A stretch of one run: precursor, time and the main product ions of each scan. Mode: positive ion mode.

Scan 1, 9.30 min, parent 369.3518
135.011 47
147.049 51
161.065 59
189.045 46
203.090 44
233.250 59
243.155 100
257.154 48
259.179 45
287.269 43

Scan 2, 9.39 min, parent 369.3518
135.013 57
147.009 54
161.037 68
189.094 46
203.081 45
233.141 52
243.111 100
257.151 54
259.184 45
287.140 50

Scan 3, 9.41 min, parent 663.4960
159.097 21
331.367 22
465.410 16
502.686 15
537.233 15
605.310 65
607.320 100
617.735 24
627.631 25
645.312 62

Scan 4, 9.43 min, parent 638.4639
165.130 5
183.961 100
184.939 24
239.211 4
339.390 4
355.236 4
453.381 11
574.456 8
620.410 3
621.287 13

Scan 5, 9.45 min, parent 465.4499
126.949 4
200.101 3
247.261 4
264.245 68
265.233 100
282.243 5
283.218 7
435.367 8
446.387 4
447.296 51

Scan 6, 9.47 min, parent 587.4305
175.007 14
191.116 21
203.110 14
257.103 14
271.111 18
289.151 16
313.087 62
325.325 25
331.107 97
569.426 100

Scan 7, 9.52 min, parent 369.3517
134.999 56
147.030 51
161.010 57
189.062 45
203.092 45
233.161 51
243.132 100
257.173 45
259.204 49
287.161 51

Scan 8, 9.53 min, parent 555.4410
191.150 7
225.115 7
229.165 7
239.194 7
257.273 13
281.100 35
283.250 12
299.110 100
317.240 18
537.283 43

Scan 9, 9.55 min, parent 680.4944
219.032 27
381.415 60
407.392 100
409.446 36
575.561 65
617.360 28
634.902 20
644.845 39
662.349 63
663.267 71

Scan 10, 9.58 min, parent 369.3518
135.028 58
147.053 63
161.047 78
175.012 46
189.069 50
233.138 58
243.154 100
257.121 61
259.159 52
287.155 57

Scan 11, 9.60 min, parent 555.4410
211.155 7
229.197 7
239.085 6
257.137 15
263.218 8
281.099 38
283.099 15
299.105 100
317.200 18
537.345 57

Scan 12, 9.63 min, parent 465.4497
127.015 3
200.176 3
201.167 3
247.177 3
264.218 63
265.230 100
282.223 5
283.242 7
435.274 8
447.314 49

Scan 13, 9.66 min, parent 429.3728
163.004 17
164.990 100
175.005 7
177.007 6
190.989 9
205.046 22
219.151 8
340.968 34
401.281 15
411.280 17

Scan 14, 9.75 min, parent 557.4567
136.991 14
159.002 3
177.121 3
191.077 10
205.165 6
213.027 5
227.059 5
283.160 50
301.143 27
539.371 100

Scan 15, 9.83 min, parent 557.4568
136.992 14
159.040 3
177.102 4
191.059 9
205.120 6
213.003 4
227.076 4
283.129 51
301.156 25
539.393 100

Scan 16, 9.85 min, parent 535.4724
123.094 15
135.004 29
137.081 9
149.102 15
191.169 31
209.200 100
253.138 51
265.145 11
461.346 16
517.419 10

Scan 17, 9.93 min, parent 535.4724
123.111 9
135.012 27
137.141 12
149.099 13
151.117 7
191.101 25
209.106 100
253.022 37
265.103 12
461.418 10

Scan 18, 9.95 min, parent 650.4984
165.123 28
184.095 100
239.181 23
331.133 47
339.403 31
452.486 27
573.474 31
587.511 35
605.308 53
632.358 58

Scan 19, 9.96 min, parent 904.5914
255.274 9
283.175 14
286.940 89
287.993 23
599.473 100
603.535 19
604.410 27
817.658 11
836.456 29
887.008 17

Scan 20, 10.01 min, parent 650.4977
163.088 25
183.228 24
184.066 100
219.074 23
331.170 45
339.315 39
573.430 56
587.346 33
605.358 57
632.447 28

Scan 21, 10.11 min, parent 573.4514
175.146 8
191.101 20
198.998 26
217.080 29
219.046 24
239.179 9
281.158 10
299.173 70
317.189 80
555.414 100

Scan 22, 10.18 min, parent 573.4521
177.142 8
191.004 18
199.062 17
217.075 16
219.049 20
281.215 11
299.102 66
313.338 11
317.141 63
555.306 100

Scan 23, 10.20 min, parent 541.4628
177.166 8
187.134 6
189.090 5
191.100 5
215.176 26
267.225 35
283.143 9
284.136 16
285.136 100
523.247 36

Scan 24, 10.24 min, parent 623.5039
171.024 22
173.084 17
181.096 16
183.075 17
199.152 14
313.201 100
337.204 42
339.226 16
367.174 24
605.591 22

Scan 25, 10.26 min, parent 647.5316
183.958 100
283.180 3
301.305 4
361.364 3
391.228 4
429.517 3
557.454 9
579.239 6
615.112 11
629.621 16

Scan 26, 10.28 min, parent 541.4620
189.135 14
211.065 10
215.191 36
225.162 7
267.245 39
283.241 7
284.218 29
285.157 100
522.793 7
523.348 17

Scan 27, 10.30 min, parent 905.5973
283.162 67
286.941 100
577.990 20
600.489 94
605.535 57
625.367 17
631.706 28
645.522 89
837.504 23
887.403 17

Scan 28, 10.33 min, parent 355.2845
81.054 6
85.057 3
94.975 33
108.982 15
126.978 88
137.094 9
155.008 100
266.937 15

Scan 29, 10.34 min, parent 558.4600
137.073 9
138.062 3
191.043 6
205.122 3
283.136 24
284.155 25
301.144 10
302.272 10
539.401 4
540.348 100

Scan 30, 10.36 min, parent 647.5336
184.020 100
185.201 4
477.459 5
557.378 25
571.359 5
579.536 6
602.243 5
614.809 12
615.372 16
629.414 23

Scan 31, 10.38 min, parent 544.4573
264.206 100
327.230 8
355.185 9
383.399 18
446.356 61
526.319 11
534.778 2

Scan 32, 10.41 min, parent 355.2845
80.963 5
85.058 4
94.954 34
99.042 2
108.997 16
126.989 94
137.018 13
155.003 100
266.923 14

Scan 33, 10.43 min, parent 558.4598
137.004 9
138.054 3
191.065 5
192.077 3
205.109 4
283.140 25
284.154 28
301.159 8
302.209 10
540.359 100

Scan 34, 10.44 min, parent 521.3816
267.245 5
327.158 12
349.142 42
355.203 31
377.187 100

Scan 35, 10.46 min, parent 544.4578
264.223 100
327.275 13
355.238 8
383.370 28
445.878 5
446.391 68
498.988 2
516.832 2
526.431 7
527.255 4

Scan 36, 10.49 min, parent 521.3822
265.204 3
267.240 7
327.269 11
349.138 45
355.226 30
377.172 100

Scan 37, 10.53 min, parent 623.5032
169.055 16
171.180 15
183.011 14
185.187 15
187.165 13
211.011 16
313.213 100
337.288 28
367.243 19
605.492 22

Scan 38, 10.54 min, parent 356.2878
94.931 39
95.957 14
109.103 16
110.058 6
126.971 100
127.978 26
137.148 13
154.986 100
155.991 40
267.940 22

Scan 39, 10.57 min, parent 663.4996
213.046 12
491.218 18
551.446 21
576.502 17
595.437 28
603.697 12
605.496 19
607.182 100
620.499 14
645.436 44

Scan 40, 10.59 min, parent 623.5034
157.044 15
169.141 15
173.116 14
183.018 21
185.125 14
239.166 24
313.293 100
337.287 36
367.266 20
605.469 38

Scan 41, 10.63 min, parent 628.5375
203.101 2
269.258 6
270.220 2
341.263 100
342.256 40
369.260 22
467.474 3

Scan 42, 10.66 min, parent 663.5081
496.256 26
534.230 29
551.128 71
595.702 42
603.557 21
607.340 100
617.758 31
618.394 23
631.366 53
645.408 36

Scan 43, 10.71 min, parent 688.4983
228.288 4
325.226 25
358.924 3
386.292 100
418.172 3
514.500 3
522.494 2
581.497 12
670.627 10
671.375 6

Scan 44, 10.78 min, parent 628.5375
203.193 3
269.143 6
341.261 100
342.255 36
369.235 20
467.439 2

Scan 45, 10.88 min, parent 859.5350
207.940 20
283.165 100
472.420 16
599.683 17
674.513 31
770.460 22
771.529 27
772.386 51
791.462 12
841.326 44

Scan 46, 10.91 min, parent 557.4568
136.949 10
159.073 3
177.053 4
191.086 8
205.074 6
213.059 4
227.038 3
283.143 52
301.133 20
539.354 100

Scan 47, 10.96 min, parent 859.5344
283.097 100
599.459 14
603.465 13
624.681 15
652.498 16
673.635 22
674.478 77
771.488 49
772.651 23
841.480 27

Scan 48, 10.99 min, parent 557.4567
136.999 10
159.098 3
177.042 3
191.062 8
205.056 4
213.063 3
227.172 3
283.160 46
301.153 19
539.409 100

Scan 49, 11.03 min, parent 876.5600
575.514 15
576.609 34
577.622 18
578.557 13
602.417 34
603.481 15
808.431 100
817.433 23
858.701 26
859.389 11

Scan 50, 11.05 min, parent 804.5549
184.019 100
619.551 2
621.444 2
649.683 11
681.740 4
745.467 11
761.440 10
786.674 3

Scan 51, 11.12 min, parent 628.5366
203.135 3
269.136 5
339.278 2
340.323 3
341.275 100
342.271 30
369.277 22

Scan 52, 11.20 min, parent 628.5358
203.102 4
269.160 6
341.273 100
342.233 30
369.271 25

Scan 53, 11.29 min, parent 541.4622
175.155 6
177.099 7
211.106 8
215.049 33
257.220 6
267.144 53
283.061 6
284.241 13
285.157 100
523.275 24

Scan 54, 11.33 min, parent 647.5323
183.943 100
201.226 21
328.278 28
337.254 34
557.652 60
579.437 26
615.268 38
628.916 25
629.485 37
630.454 16

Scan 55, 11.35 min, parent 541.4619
173.116 8
189.104 7
211.119 8
215.178 31
257.185 7
267.202 53
283.262 8
284.113 11
285.256 100
523.362 15

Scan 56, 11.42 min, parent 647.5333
184.112 100
285.213 14
327.387 36
328.224 13
337.403 12
557.380 48
579.432 18
615.263 50
628.808 20
629.546 22

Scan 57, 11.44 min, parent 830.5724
208.013 42
283.268 21
550.534 24
574.450 75
645.638 96
743.405 81
753.740 25
754.490 57
770.405 100
771.381 64

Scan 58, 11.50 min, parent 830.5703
502.477 16
645.521 67
646.642 16
743.500 17
753.659 24
770.406 71
771.488 100
787.023 20
811.716 24
812.973 26

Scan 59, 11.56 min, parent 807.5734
183.981 100
185.034 20
373.166 4
467.186 2
480.230 3
487.197 8
551.358 4
552.305 21
553.222 2
765.545 8

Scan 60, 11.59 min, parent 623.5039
155.066 17
157.029 16
169.086 15
171.026 15
183.094 16
185.030 17
199.132 15
313.214 100
337.299 36
367.150 15

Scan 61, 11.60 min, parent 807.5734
183.951 100
185.023 17
373.202 4
480.227 5
487.335 4
552.163 17
765.486 7
789.386 4

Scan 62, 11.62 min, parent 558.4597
137.065 8
191.067 7
192.146 3
206.186 3
283.142 25
284.118 26
301.205 10
302.136 11
539.339 3
540.344 100

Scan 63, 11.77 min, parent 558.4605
136.999 9
138.101 4
191.040 8
192.195 5
283.151 26
284.139 30
301.151 11
302.227 11
539.374 3
540.368 100

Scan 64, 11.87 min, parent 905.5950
283.241 51
287.048 76
551.438 24
577.776 12
605.822 25
785.499 36
818.437 45
837.517 100
859.589 12
887.347 15

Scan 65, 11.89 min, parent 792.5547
183.978 15
341.201 2
623.412 34
649.552 3
651.430 100
749.400 9

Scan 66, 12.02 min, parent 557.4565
134.975 2
137.014 15
191.070 9
205.072 6
213.063 3
227.030 4
241.126 3
283.160 53
301.126 15
539.395 100

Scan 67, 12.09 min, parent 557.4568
136.993 15
158.975 3
191.051 11
205.092 5
213.066 4
227.141 4
241.129 2
283.154 51
301.156 12
539.362 100

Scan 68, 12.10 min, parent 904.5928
604.542 11
708.506 11
784.533 17
802.404 11
817.461 92
822.416 11
836.547 100
844.356 18
846.526 28
886.348 54

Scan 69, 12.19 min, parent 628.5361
203.093 3
269.158 6
341.263 100
342.247 17
369.255 13

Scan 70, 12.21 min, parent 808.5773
183.980 85
185.036 16
373.266 15
415.246 8
480.328 30
487.284 33
530.309 8
552.217 100
663.521 6
765.410 25

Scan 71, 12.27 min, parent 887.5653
283.315 12
341.413 14
603.400 14
627.408 6
628.677 6
789.376 12
802.260 10
829.450 100
841.180 8
869.145 12

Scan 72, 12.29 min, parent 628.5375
203.124 3
269.193 7
341.257 100
342.257 18
369.239 10

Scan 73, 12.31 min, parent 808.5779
183.980 100
185.019 25
186.090 6
373.237 14
415.326 10
480.206 24
487.155 29
530.211 9
552.171 82
765.388 34

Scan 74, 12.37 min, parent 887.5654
263.858 6
577.416 5
604.511 5
622.329 5
642.595 4
798.411 4
799.411 5
802.455 3
829.455 100
869.278 12

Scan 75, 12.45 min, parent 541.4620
175.100 8
201.161 8
211.204 7
213.124 9
215.161 58
243.109 8
267.171 51
284.224 8
285.182 100
523.357 19

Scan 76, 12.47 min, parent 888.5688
589.325 7
614.539 11
803.630 11
812.727 12
820.506 13
828.443 100
830.414 58
852.857 7
869.944 14
870.548 11

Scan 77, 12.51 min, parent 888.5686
599.624 8
617.497 9
628.486 30
631.269 8
773.721 12
820.622 10
828.516 85
830.495 100
855.594 9
870.723 12

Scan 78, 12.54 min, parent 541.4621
159.080 14
175.169 10
177.142 6
189.116 7
201.168 6
211.186 8
215.166 55
267.147 61
285.105 100
523.360 24

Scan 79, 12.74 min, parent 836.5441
227.176 10
373.303 11
443.135 8
486.767 7
487.403 40
508.324 60
552.347 100
554.369 10
580.609 15
793.600 14

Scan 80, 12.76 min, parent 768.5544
184.058 45
341.185 9
482.231 4
485.144 3
599.405 80
606.501 3
627.492 100
725.593 11

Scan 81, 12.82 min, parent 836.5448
373.119 28
487.278 36
508.311 41
509.170 8
552.341 100
580.349 36
651.456 17
691.458 6
778.608 14
793.495 37

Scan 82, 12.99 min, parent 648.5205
201.086 8
203.216 7
255.156 4
259.227 3
269.178 21
287.155 41
327.178 100
487.322 42
613.428 2
631.295 30

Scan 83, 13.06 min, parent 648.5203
201.051 9
203.109 7
255.314 5
259.252 3
269.184 22
287.150 42
327.175 100
487.290 44
631.299 28

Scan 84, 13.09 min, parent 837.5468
508.330 22
509.278 15
552.149 65
553.230 39
581.272 27
652.583 100
739.523 36
777.705 12
778.560 69
794.637 19

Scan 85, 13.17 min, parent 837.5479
487.184 13
488.254 14
508.371 18
552.220 52
553.192 25
652.309 100
692.407 9
739.564 26
778.518 59
779.158 19

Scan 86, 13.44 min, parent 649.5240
269.145 24
270.154 10
287.131 46
288.139 20
327.185 100
328.227 45
487.340 35
488.337 32
631.383 23
632.339 27

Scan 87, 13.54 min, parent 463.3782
120.986 28
126.974 42
135.009 28
149.008 24
163.008 27
175.071 26
201.058 25
245.154 35
263.165 100
319.222 96

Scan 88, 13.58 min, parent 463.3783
120.970 25
126.933 41
149.039 25
161.014 23
163.039 25
175.046 28
201.079 25
245.150 33
263.160 83
319.194 100

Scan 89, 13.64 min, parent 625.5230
263.158 4
264.222 2
327.214 35
328.222 28
339.244 22
341.354 4
463.335 63
464.309 100
607.293 2
608.358 5

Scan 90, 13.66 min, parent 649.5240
269.201 24
270.131 11
287.132 43
288.139 23
327.166 100
328.221 53
487.356 29
488.339 39
631.345 15
632.335 32

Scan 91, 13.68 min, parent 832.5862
234.045 31
522.450 28
550.417 30
648.442 17
649.519 15
745.465 36
747.526 13
772.320 100
773.429 96
814.484 11

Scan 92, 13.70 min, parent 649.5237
201.052 10
269.134 22
287.165 37
288.178 19
327.186 100
328.185 40
487.290 29
488.297 32
631.392 18
632.323 24

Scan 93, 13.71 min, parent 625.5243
263.146 6
264.208 3
327.195 44
328.202 24
339.225 12
463.303 69
464.307 100
607.467 3
608.415 5

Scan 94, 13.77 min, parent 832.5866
234.133 13
504.459 14
522.273 15
550.090 21
595.183 10
648.606 9
649.540 10
745.463 20
772.387 66
773.385 100

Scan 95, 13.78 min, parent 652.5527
169.078 14
171.070 13
183.046 15
185.122 15
197.139 12
199.035 15
341.254 100
342.260 20
490.290 21
634.302 18

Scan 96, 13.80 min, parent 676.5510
255.267 14
283.305 100
315.289 13
327.204 23
355.265 36
364.266 20
487.479 15
535.543 15
657.838 14
659.556 23

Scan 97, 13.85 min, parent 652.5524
155.066 13
169.074 18
183.098 14
185.172 13
211.161 13
328.224 13
341.267 100
342.341 19
490.325 25
634.274 18

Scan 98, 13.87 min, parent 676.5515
283.234 100
287.216 35
327.365 40
337.275 25
355.268 37
514.618 14
515.407 33
535.512 14
658.443 34
659.404 34

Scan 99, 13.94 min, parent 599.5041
245.205 29
263.147 57
313.219 72
319.226 87
327.281 35
337.211 42
437.325 100
438.300 47
525.430 31
543.412 34

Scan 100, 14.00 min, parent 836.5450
373.244 6
443.343 6
487.287 20
508.264 26
509.132 5
552.201 68
553.355 4
651.405 100
738.736 4
793.515 26

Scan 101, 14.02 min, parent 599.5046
245.169 30
263.174 59
313.216 73
319.216 83
327.215 40
337.204 37
437.331 92
438.323 100
525.471 28
543.429 28

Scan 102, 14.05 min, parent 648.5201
189.117 2
201.050 8
203.121 8
259.122 3
269.126 22
287.165 40
327.208 100
487.336 42
631.298 31

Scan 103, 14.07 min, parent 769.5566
320.868 2
341.320 3
342.321 3
368.325 3
485.185 11
486.401 3
515.131 3
550.959 2
628.497 100
645.478 22

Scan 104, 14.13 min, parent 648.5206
185.205 2
189.109 3
201.019 6
203.074 5
259.233 3
269.150 19
287.153 44
327.202 100
487.266 39
631.250 33

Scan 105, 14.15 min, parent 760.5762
183.956 100
184.981 29
185.985 11

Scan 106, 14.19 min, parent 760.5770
183.978 100
184.970 29
185.995 11

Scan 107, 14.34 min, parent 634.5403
289.069 3
290.228 4
313.284 8
335.345 3
337.182 13
339.318 3
490.396 4
599.523 33
616.346 9
617.435 100

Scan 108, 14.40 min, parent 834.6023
302.315 12
484.223 8
535.510 8
649.226 11
661.586 9
747.501 100
775.619 24
776.239 10
788.409 7
816.313 11

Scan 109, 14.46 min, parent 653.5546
201.228 15
327.265 17
341.281 31
342.268 30
349.235 23
367.375 21
463.419 16
491.445 37
509.334 100
635.467 15

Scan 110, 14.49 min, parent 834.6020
208.085 21
551.187 18
649.463 27
650.400 10
651.497 9
693.598 9
736.037 9
747.576 100
775.186 16
816.530 22

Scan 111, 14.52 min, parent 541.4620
173.064 13
175.138 12
191.045 11
201.128 11
211.122 21
215.065 81
267.246 100
285.113 86
303.316 12
523.422 31

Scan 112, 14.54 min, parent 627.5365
203.060 3
269.146 5
327.180 7
328.217 3
341.285 100
464.341 3
465.309 21
466.346 16
609.282 2

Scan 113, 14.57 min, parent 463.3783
120.971 24
126.954 36
135.016 21
149.011 23
163.032 24
175.064 23
201.061 23
245.130 26
263.116 79
319.213 100

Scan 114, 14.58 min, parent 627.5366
203.074 3
269.159 5
327.193 5
328.240 2
339.283 3
341.258 100
464.352 2
465.305 19
466.280 14

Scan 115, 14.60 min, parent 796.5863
183.966 100
526.404 2
627.429 68
655.505 23
737.430 23
753.445 2

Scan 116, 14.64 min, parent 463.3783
120.981 27
126.944 42
149.021 23
161.051 22
163.015 25
175.053 25
201.035 26
245.144 35
263.141 94
319.205 100

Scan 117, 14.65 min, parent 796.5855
183.982 100
341.369 3
583.450 3
616.534 4
627.514 60
655.589 17
737.426 17

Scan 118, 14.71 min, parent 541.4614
173.047 11
175.097 15
197.160 9
201.206 11
211.149 19
215.094 80
225.064 9
267.140 83
285.129 100
523.390 29

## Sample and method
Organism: Mus musculus
Mass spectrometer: LTQ-FT Thermo Scientific
Method: phospholipid positive mode LC-MS, FT-ICR
Genotype: wild type
Treatment: fed normal chow diet
Material: hepatocyte lipid droplets
Study: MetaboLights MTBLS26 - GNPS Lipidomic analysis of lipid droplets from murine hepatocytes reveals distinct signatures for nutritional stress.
